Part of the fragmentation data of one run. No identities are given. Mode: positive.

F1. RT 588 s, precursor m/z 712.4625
319.1762 (2), 381.2303 (3), 395.2503 (2), 417.2545 (3), 424.7733 (3), 425.2585 (2), 433.2711 (2), 439.2740 (2), 451.2552 (2), 454.2874 (3), 474.2919 (2), 561.3448 (2), 709.4434 (2), 712.4628 (100)

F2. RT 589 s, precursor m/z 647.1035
99.0798 (46), 117.0913 (49), 175.1293 (44), 197.1128 (47), 389.2433 (48), 391.2277 (53), 410.2510 (63), 439.2734 (56), 447.2851 (100), 467.2930 (49), 505.3288 (62), 563.3663 (46), 621.4152 (48), 623.4012 (50)

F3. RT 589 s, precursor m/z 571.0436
117.0871 (7), 313.1990 (4), 331.2004 (6), 380.2394 (4), 389.2437 (8), 409.2685 (5), 447.2935 (5), 496.3232 (6), 505.3239 (8), 506.3246 (4), 563.3638 (5), 564.3666 (4), 568.4031 (4), 571.0410 (100)

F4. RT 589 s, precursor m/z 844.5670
117.0891 (3), 157.1222 (3), 186.1288 (2), 233.1698 (2), 251.1816 (2), 302.2034 (2), 313.1938 (2), 447.2884 (4), 505.3244 (2), 621.4072 (5), 790.1713 (3), 790.5101 (6), 790.8447 (4), 844.5686 (100)

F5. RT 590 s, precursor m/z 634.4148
117.0890 (2), 313.1903 (2), 405.2372 (4), 417.7486 (3), 447.2807 (4), 496.3086 (2), 505.3228 (3), 533.8400 (2), 562.3729 (2), 563.3671 (2), 621.4078 (2), 631.6481 (3), 631.9012 (3), 634.4137 (100)

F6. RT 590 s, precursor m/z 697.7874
99.0790 (2), 115.0726 (3), 119.0878 (2), 255.1544 (2), 403.2455 (3), 424.2639 (2), 446.2750 (4), 468.2887 (2), 526.3468 (3), 549.3441 (3), 579.3623 (2), 604.3774 (2), 667.4217 (2), 697.7845 (100)

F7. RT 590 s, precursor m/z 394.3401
93.0549 (1), 106.0672 (1), 134.0947 (14), 135.0983 (3), 251.1611 (1), 322.2451 (3), 323.2527 (3), 324.2557 (1), 355.9327 (1), 394.3398 (100)

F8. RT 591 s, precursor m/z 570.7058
87.0454 (5), 108.0490 (5), 117.0893 (7), 133.0918 (5), 175.1281 (6), 184.8851 (5), 233.1679 (5), 342.7611 (5), 389.2372 (6), 409.7731 (5), 503.3090 (5), 505.3235 (11), 551.0440 (6), 570.7065 (100)

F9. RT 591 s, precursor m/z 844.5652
175.1301 (3), 389.2437 (3), 447.2836 (4), 563.3661 (2), 621.4089 (4), 679.4394 (2), 737.4983 (3), 738.4825 (2), 790.1755 (5), 790.5093 (5), 790.8414 (2), 791.1671 (4), 791.5021 (2), 844.5649 (100)

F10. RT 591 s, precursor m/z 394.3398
106.0600 (1), 134.0949 (17), 135.0990 (5), 158.9609 (1), 251.1732 (1), 252.1679 (1), 282.2130 (1), 322.2477 (3), 323.2530 (4), 324.2646 (1), 337.1863 (1), 347.2329 (1), 355.2548 (2), 394.3401 (100)

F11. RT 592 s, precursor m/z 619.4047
331.9503 (4), 351.9571 (3), 366.2220 (5), 389.2440 (6), 393.9622 (8), 413.9632 (3), 447.2889 (5), 455.9787 (4), 475.9870 (6), 477.9797 (7), 505.3275 (4), 539.9963 (21), 558.0065 (11), 619.4029 (100)

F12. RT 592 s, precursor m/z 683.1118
117.0895 (4), 133.0845 (3), 191.1206 (3), 389.2442 (4), 405.2399 (4), 424.2643 (3), 463.2807 (3), 482.8133 (3), 490.2958 (4), 503.3033 (3), 511.8175 (4), 621.4011 (3), 634.7454 (3), 683.1102 (100)

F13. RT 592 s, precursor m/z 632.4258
117.0912 (64), 186.1219 (51), 330.1959 (51), 331.2061 (57), 347.1987 (55), 389.2386 (100), 418.2581 (45), 438.2756 (41), 447.2803 (70), 463.2783 (66), 504.3143 (43), 549.3417 (53), 562.3562 (41), 563.3656 (65)

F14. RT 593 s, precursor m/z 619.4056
125.9879 (3), 313.1919 (3), 389.2424 (5), 393.9617 (3), 395.2438 (3), 413.9703 (3), 424.2643 (3), 447.2866 (4), 455.9784 (4), 475.9886 (5), 477.9815 (6), 539.9976 (16), 558.0071 (7), 619.4056 (100)

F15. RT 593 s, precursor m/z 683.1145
117.0894 (4), 133.0839 (3), 151.0841 (2), 197.1115 (2), 271.1477 (2), 345.2120 (2), 377.2112 (2), 389.2469 (3), 417.2580 (2), 447.2853 (2), 461.2882 (2), 504.3130 (3), 679.4496 (2), 683.1140 (100)

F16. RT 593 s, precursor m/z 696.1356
117.0892 (79), 144.0772 (53), 367.2100 (100), 409.2661 (51), 425.2547 (48), 433.2706 (56), 438.2823 (52), 439.2672 (54), 447.2862 (68), 505.3228 (69), 563.3638 (79), 570.3601 (53), 679.4494 (51), 693.1073 (60)

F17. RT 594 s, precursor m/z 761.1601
87.0442 (4), 133.0859 (3), 157.1220 (5), 177.1142 (3), 389.2287 (3), 403.7440 (3), 410.2725 (3), 411.2325 (3), 707.1205 (5), 712.1262 (5), 712.8167 (3), 742.1544 (4), 758.4734 (4), 761.1603 (100)

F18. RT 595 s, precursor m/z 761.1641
99.0790 (6), 133.0867 (4), 177.1105 (5), 396.2327 (3), 418.2497 (4), 446.2852 (4), 453.2890 (3), 461.2857 (5), 491.3039 (4), 505.8141 (4), 579.3528 (4), 595.3551 (3), 712.4684 (5), 761.1644 (100)

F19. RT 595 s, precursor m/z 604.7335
108.0891 (4), 175.1650 (3), 313.1961 (4), 389.2507 (6), 429.2752 (3), 431.2726 (4), 437.2077 (4), 445.2771 (3), 447.2899 (8), 468.8116 (4), 535.4384 (4), 563.3677 (4), 587.9038 (4), 604.7323 (100)

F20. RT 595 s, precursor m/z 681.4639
177.1128 (69), 255.1530 (74), 380.2362 (63), 381.2274 (58), 390.2539 (70), 403.2473 (100), 429.2764 (62), 432.2687 (86), 447.2844 (79), 505.3254 (62), 563.3711 (99), 621.4084 (78), 665.4307 (73), 667.4147 (80)

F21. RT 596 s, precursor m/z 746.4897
144.0767 (2), 173.0995 (3), 361.2118 (4), 391.2255 (2), 396.2474 (2), 463.2796 (2), 512.3190 (2), 683.1033 (4), 697.7990 (3), 698.1321 (3), 698.4604 (3), 704.9482 (2), 705.2122 (2), 746.4890 (100)

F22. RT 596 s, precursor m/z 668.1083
117.0913 (2), 157.1211 (2), 175.1343 (3), 233.1745 (2), 331.2025 (2), 391.2210 (2), 410.2579 (2), 438.2793 (3), 447.2884 (3), 463.2901 (2), 467.2940 (2), 468.2953 (2), 505.3246 (2), 668.1091 (100)

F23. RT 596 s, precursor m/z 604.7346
117.0892 (4), 259.1505 (3), 313.1913 (3), 351.2225 (4), 373.2378 (4), 409.2586 (3), 433.2741 (4), 447.2932 (3), 490.2967 (3), 491.3156 (5), 505.3264 (3), 517.3331 (3), 549.3583 (3), 604.7335 (100)

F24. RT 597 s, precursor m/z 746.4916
117.0908 (6), 133.0860 (3), 144.0773 (3), 157.1176 (2), 380.2488 (2), 389.2468 (3), 424.2594 (2), 435.2583 (2), 449.2677 (2), 463.2816 (3), 468.2950 (3), 497.3171 (2), 542.3433 (3), 746.4907 (100)

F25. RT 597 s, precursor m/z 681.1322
117.0896 (38), 389.2485 (35), 403.2459 (32), 447.2904 (44), 461.2902 (31), 490.8142 (31), 505.3261 (41), 563.3737 (41), 677.4308 (36), 677.7745 (100), 678.1107 (73), 678.4390 (31), 679.4479 (32), 679.4576 (35)

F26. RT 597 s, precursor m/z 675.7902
117.0909 (45), 233.1714 (47), 319.1710 (62), 371.2349 (54), 374.2248 (43), 389.2462 (100), 403.7491 (52), 429.2775 (50), 432.2686 (77), 438.2788 (44), 461.2803 (44), 490.3091 (57), 505.3295 (44), 653.7669 (65)

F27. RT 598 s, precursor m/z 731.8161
117.0911 (3), 157.1210 (3), 165.1007 (2), 173.0985 (3), 177.1167 (3), 366.7249 (3), 403.7433 (3), 410.2550 (3), 419.2603 (3), 521.3231 (3), 681.4310 (4), 682.7814 (2), 683.4529 (2), 731.8160 (100)

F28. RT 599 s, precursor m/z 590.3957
97.0659 (4), 108.0764 (4), 117.0903 (5), 175.1281 (5), 273.1689 (5), 331.2036 (6), 380.2414 (6), 390.2481 (6), 447.2853 (9), 496.8322 (6), 505.3310 (5), 563.3757 (7), 566.8412 (5), 590.3949 (100)

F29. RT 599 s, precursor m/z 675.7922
117.0906 (53), 195.1199 (61), 345.2040 (57), 351.2245 (47), 371.2404 (54), 374.2284 (65), 389.2479 (72), 447.2880 (95), 461.7834 (46), 490.2997 (70), 519.3332 (56), 547.3310 (61), 653.4349 (60), 653.7631 (100)

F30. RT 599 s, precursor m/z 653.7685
115.0747 (2), 117.0923 (2), 313.1978 (2), 347.2021 (2), 388.2369 (2), 389.2407 (2), 405.2445 (2), 417.2653 (2), 447.2921 (2), 505.3272 (2), 506.3322 (2), 563.3680 (2), 621.4034 (3), 653.7684 (100)

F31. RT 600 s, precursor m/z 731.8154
117.0901 (3), 215.1394 (2), 381.2343 (2), 403.2388 (2), 433.2648 (2), 463.2859 (2), 468.2945 (2), 476.2905 (2), 677.4388 (2), 682.4268 (2), 683.1370 (2), 683.4443 (2), 693.4477 (2), 731.8163 (100)

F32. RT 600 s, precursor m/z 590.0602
117.0906 (3), 162.9976 (3), 313.1922 (3), 380.2442 (3), 389.2514 (6), 390.2476 (2), 409.2751 (4), 447.2851 (4), 503.3074 (3), 506.3383 (3), 525.3351 (4), 563.3728 (3), 564.3769 (3), 590.0594 (100)

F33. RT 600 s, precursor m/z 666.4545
331.2064 (65), 390.2411 (44), 409.2574 (44), 410.7596 (41), 439.2677 (51), 447.2892 (87), 449.2727 (40), 468.2988 (54), 497.3183 (57), 526.3343 (56), 555.8566 (40), 621.4117 (42), 663.0969 (100), 663.4344 (56)

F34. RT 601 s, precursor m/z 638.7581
313.2000 (2), 331.2092 (3), 371.2409 (4), 389.2480 (8), 395.2478 (3), 419.2575 (6), 424.2667 (2), 424.7670 (4), 447.2827 (2), 467.2973 (2), 535.3479 (2), 621.4107 (3), 635.4125 (3), 638.7578 (100)

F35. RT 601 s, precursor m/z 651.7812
313.1976 (42), 351.7210 (43), 359.2141 (51), 380.2368 (47), 389.2477 (100), 405.2443 (42), 417.2627 (44), 445.2672 (42), 489.3205 (45), 505.3311 (58), 521.3227 (50), 563.3691 (53), 621.4127 (55), 637.4183 (44)

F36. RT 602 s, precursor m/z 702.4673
87.0463 (3), 99.0823 (4), 337.7048 (3), 350.7126 (3), 389.2496 (3), 395.7516 (2), 419.2518 (3), 446.2769 (6), 526.3454 (3), 562.3647 (2), 653.7650 (2), 654.4371 (3), 683.4423 (3), 702.4653 (100)

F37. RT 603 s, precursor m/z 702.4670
117.0908 (3), 366.2250 (2), 388.2410 (2), 388.7336 (2), 417.2583 (3), 420.2586 (2), 479.2810 (2), 482.2976 (2), 533.8287 (2), 548.3533 (2), 654.0933 (4), 679.4572 (3), 695.4508 (2), 702.4653 (100)

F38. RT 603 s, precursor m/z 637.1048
117.0909 (98), 175.1344 (55), 331.2013 (56), 366.2275 (67), 380.2391 (52), 380.7415 (56), 389.2494 (82), 447.2901 (59), 453.2877 (52), 505.3299 (74), 590.0539 (54), 621.4142 (53), 635.1638 (56), 635.4081 (100)

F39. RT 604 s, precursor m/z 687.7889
117.0923 (4), 233.1763 (3), 288.1885 (3), 337.2000 (3), 388.2362 (3), 395.2455 (4), 439.2703 (4), 449.2632 (4), 453.2789 (3), 505.3330 (3), 639.0790 (4), 639.4271 (4), 639.7547 (3), 687.7883 (100)

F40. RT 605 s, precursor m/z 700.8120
108.0855 (87), 117.0904 (71), 313.1961 (65), 373.2277 (55), 380.2456 (53), 388.2398 (76), 389.2497 (69), 403.2524 (75), 432.2690 (60), 490.3052 (100), 505.3272 (70), 563.3691 (61), 697.4496 (78), 697.7930 (54)

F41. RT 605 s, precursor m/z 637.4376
157.1022 (55), 175.1337 (60), 313.1927 (63), 331.2105 (57), 361.2184 (80), 371.2511 (51), 389.2551 (73), 419.2586 (70), 447.2885 (54), 453.2937 (50), 477.3014 (59), 482.8131 (57), 621.4106 (59), 635.4085 (100)

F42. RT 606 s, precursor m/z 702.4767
117.0931 (1), 151.0861 (2), 186.1244 (1), 233.1769 (1), 389.2541 (2), 403.2517 (2), 409.2721 (2), 432.2716 (2), 447.2954 (3), 461.7937 (2), 505.3364 (2), 621.4240 (1), 660.6776 (2), 702.4764 (100)

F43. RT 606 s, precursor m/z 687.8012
117.0929 (3), 157.1234 (1), 175.1359 (1), 333.1929 (2), 347.1997 (2), 389.2548 (2), 438.2918 (2), 439.2816 (2), 447.3020 (1), 467.3106 (1), 468.3047 (2), 555.3787 (2), 639.1039 (2), 687.8000 (100)

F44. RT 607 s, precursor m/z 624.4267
393.9725 (6), 433.2869 (5), 475.9998 (4), 477.9909 (6), 540.0116 (14), 558.0192 (7), 622.0339 (100), 624.4275 (92)

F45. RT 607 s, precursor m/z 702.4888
186.1260 (1), 350.2290 (1), 374.7367 (1), 377.2272 (2), 389.2612 (2), 432.2792 (2), 438.7969 (1), 447.3056 (2), 460.8138 (2), 490.3170 (3), 491.3318 (2), 505.3486 (2), 563.3893 (2), 702.4879 (100)

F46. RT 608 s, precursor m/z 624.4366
413.9856 (4), 455.9940 (4), 540.0189 (10), 558.0317 (7), 622.0452 (100), 624.4371 (90)

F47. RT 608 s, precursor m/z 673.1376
117.0929 (3), 175.1394 (4), 331.2141 (2), 380.7537 (2), 389.2596 (3), 405.2608 (3), 417.2723 (3), 424.2812 (2), 431.2938 (2), 447.3051 (4), 466.3223 (3), 563.3871 (3), 671.4468 (4), 673.1354 (100)

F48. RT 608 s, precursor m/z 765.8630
197.1192 (3), 233.1792 (3), 302.2259 (4), 349.1853 (3), 381.2445 (4), 534.3586 (3), 555.3743 (3), 687.4669 (3), 711.4941 (3), 716.8337 (3), 717.1582 (5), 717.8405 (3), 735.4782 (3), 765.8649 (100)

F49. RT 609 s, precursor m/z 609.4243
108.0899 (6), 117.0938 (3), 313.1989 (2), 351.2270 (2), 389.2581 (3), 409.2645 (3), 447.3010 (8), 467.3165 (3), 467.8178 (2), 496.3403 (3), 505.3439 (6), 563.3897 (5), 564.3854 (3), 609.4244 (100)

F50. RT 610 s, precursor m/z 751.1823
173.1024 (3), 308.1891 (3), 374.2390 (3), 410.2610 (4), 419.2671 (3), 424.2751 (3), 460.3148 (3), 468.3123 (3), 507.3250 (3), 526.3563 (3), 687.4773 (3), 702.1496 (4), 702.4800 (4), 751.1832 (100)

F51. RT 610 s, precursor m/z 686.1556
381.2399 (61), 391.2391 (64), 410.2635 (56), 438.3007 (83), 439.2858 (57), 447.2981 (100), 467.3167 (54), 468.3065 (77), 497.3285 (58), 497.8361 (64), 526.3484 (71), 563.3840 (68), 623.4019 (56), 682.7986 (68)

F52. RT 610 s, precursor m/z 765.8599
99.0854 (3), 144.0826 (4), 175.1375 (2), 349.1873 (2), 353.2194 (3), 411.2624 (3), 447.2880 (5), 469.2953 (3), 563.3843 (4), 679.4712 (3), 717.8598 (2), 721.8382 (5), 761.0876 (2), 765.8579 (100)

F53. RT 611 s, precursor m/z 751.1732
103.0786 (2), 144.0758 (2), 157.1223 (3), 419.2611 (2), 446.7948 (2), 475.3070 (2), 476.2941 (3), 593.3874 (2), 621.4154 (2), 622.4149 (2), 697.4460 (3), 708.4626 (2), 749.5088 (2), 751.1728 (100)

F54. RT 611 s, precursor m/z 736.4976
108.0888 (2), 117.0921 (3), 410.2602 (2), 417.2750 (3), 424.2784 (4), 490.3038 (2), 504.3353 (4), 682.1327 (2), 687.4612 (3), 687.8024 (4), 688.1373 (4), 688.4753 (2), 696.9661 (3), 736.4974 (100)

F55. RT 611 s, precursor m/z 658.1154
117.0901 (4), 157.1261 (2), 158.9663 (2), 389.2519 (3), 395.2533 (2), 424.2729 (3), 447.2961 (4), 453.2955 (3), 482.3059 (2), 505.3361 (4), 535.3512 (3), 563.3847 (3), 621.4279 (3), 658.1131 (100)

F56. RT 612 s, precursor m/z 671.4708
233.1769 (66), 313.1981 (68), 347.2084 (69), 389.2516 (94), 405.2505 (88), 417.2693 (60), 446.2912 (62), 447.2960 (100), 463.2940 (65), 504.3314 (68), 505.3374 (73), 563.3796 (74), 621.4229 (79), 637.4174 (79)

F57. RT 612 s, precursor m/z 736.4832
99.0796 (2), 117.0886 (2), 363.1862 (2), 380.2408 (2), 395.2501 (3), 439.7628 (2), 447.2920 (2), 463.2827 (2), 570.8573 (2), 687.4377 (2), 688.1193 (2), 696.9478 (2), 725.4592 (2), 736.4817 (100)

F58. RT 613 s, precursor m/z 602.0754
117.0903 (44), 351.2188 (43), 371.2350 (34), 380.2352 (39), 389.2447 (100), 409.2600 (70), 409.7605 (52), 429.2708 (42), 438.2817 (61), 447.2859 (69), 467.8019 (35), 497.3302 (35), 505.3258 (41), 506.3181 (33)

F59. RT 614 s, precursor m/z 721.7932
117.0870 (3), 395.2361 (2), 410.2428 (3), 417.7447 (2), 475.2884 (2), 533.3265 (3), 563.3671 (2), 637.3984 (2), 651.4122 (2), 665.4272 (2), 672.7617 (2), 673.4354 (2), 673.7666 (3), 721.7940 (100)

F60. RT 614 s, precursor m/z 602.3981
115.0699 (42), 117.0867 (53), 175.1285 (41), 350.2055 (36), 351.2141 (52), 380.2326 (60), 389.2380 (100), 400.2349 (47), 409.2534 (96), 437.2607 (36), 438.2776 (64), 447.2777 (66), 467.2890 (68), 505.3202 (47)

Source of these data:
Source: Mus musculus
MS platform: maXis
Treatment: 2FL in drinking water
Method: C18 reverse phase, positive ESI LC-MS/MS
Treatment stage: Treatment
Material: feces
Time: day of treatment: d1
Accession: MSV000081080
